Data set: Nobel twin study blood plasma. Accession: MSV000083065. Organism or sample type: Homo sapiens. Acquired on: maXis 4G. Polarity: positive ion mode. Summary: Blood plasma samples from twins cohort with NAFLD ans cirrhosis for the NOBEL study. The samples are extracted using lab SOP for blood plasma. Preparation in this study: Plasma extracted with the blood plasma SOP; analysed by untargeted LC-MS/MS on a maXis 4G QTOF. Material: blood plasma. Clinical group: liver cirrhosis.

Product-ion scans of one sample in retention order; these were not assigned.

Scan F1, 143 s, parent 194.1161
    194.115 <100>
    179.075 <19>
    177.125 <10>
    163.969 <7>
    154.964 <11>
    151.111 <17>
    138.067 <16>
    135.042 <8>
    120.091 <20>
    83.085 <10>

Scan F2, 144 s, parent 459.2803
    459.281 <100>
    415.248 <8>
    389.041 <4>
    371.240 <8>
    283.173 <6>
    265.160 <6>
    222.141 <7>
    221.136 <9>
    177.113 <78>
    175.097 <9>
    134.090 <8>
    133.085 <93>
    89.059 <85>
    87.045 <8>

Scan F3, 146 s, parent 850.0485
    850.048 <17>
    842.514 <9>
    809.003 <41>
    808.002 <100>
    675.998 <11>
    655.972 <8>
    608.850 <8>
    508.819 <9>
    490.194 <8>
    370.978 <9>
    246.922 <10>
    245.942 <10>
    134.989 <11>
    129.100 <8>

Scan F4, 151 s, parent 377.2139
    377.211 <100>
    361.146 <24>
    355.184 <12>
    318.082 <16>
    292.994 <12>
    274.991 <12>
    221.016 <17>
    216.032 <23>
    208.080 <11>
    204.979 <12>
    197.120 <11>
    180.066 <13>
    174.091 <14>
    139.061 <16>

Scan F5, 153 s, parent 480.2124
    480.213 <100>
    374.934 <14>
    358.163 <15>
    357.163 <23>
    329.161 <14>
    315.149 <30>
    302.138 <38>
    285.129 <35>
    283.117 <13>
    240.070 <17>
    225.098 <54>
    203.069 <15>
    152.072 <33>
    86.093 <17>

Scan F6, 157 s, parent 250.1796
    250.181 <100>
    230.142 <10>
    209.948 <7>
    198.920 <9>
    195.089 <6>
    194.936 <8>
    193.143 <9>
    177.095 <6>
    172.044 <6>
    146.998 <7>
    125.956 <6>
    107.084 <7>
    87.080 <7>
    80.050 <7>

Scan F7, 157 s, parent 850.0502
    850.038 <42>
    809.003 <24>
    808.004 <100>
    693.990 <12>
    675.976 <19>
    655.979 <14>
    589.712 <12>
    522.141 <15>
    488.907 <14>
    392.365 <15>
    245.937 <22>
    227.928 <24>
    210.918 <18>
    107.111 <12>

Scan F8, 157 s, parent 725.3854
    725.381 <100>
    600.645 <20>
    563.645 <19>
    532.931 <20>
    465.897 <19>
    408.270 <20>
    317.178 <18>
    309.191 <19>
    274.106 <17>
    216.133 <18>
    195.081 <23>
    175.030 <18>
    170.058 <29>
    159.092 <18>

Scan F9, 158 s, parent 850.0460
    850.049 <17>
    808.993 <9>
    808.003 <100>
    747.379 <8>
    689.508 <12>
    593.523 <9>
    572.289 <9>
    367.677 <9>
    349.986 <9>
    248.912 <11>
    236.959 <9>
    196.969 <10>
    179.067 <10>
    175.992 <16>

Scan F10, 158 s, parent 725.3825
    725.382 <100>
    659.840 <19>
    632.058 <17>
    608.324 <19>
    525.300 <21>
    515.246 <22>
    484.421 <24>
    482.039 <21>
    448.001 <17>
    416.227 <16>
    395.214 <20>
    309.184 <21>
    167.094 <17>
    159.092 <31>

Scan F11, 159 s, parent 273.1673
    273.168 <100>
    271.262 <12>
    271.165 <11>
    271.114 <15>
    207.032 <11>
    205.119 <17>
    173.966 <16>
    167.041 <13>
    159.964 <11>
    154.906 <13>
    145.100 <10>
    131.045 <11>
    105.032 <24>
    97.063 <12>

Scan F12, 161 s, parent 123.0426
    123.044 <100>
    113.964 <7>
    105.932 <7>
    105.033 <7>
    95.087 <9>
    81.936 <7>
    79.053 <19>
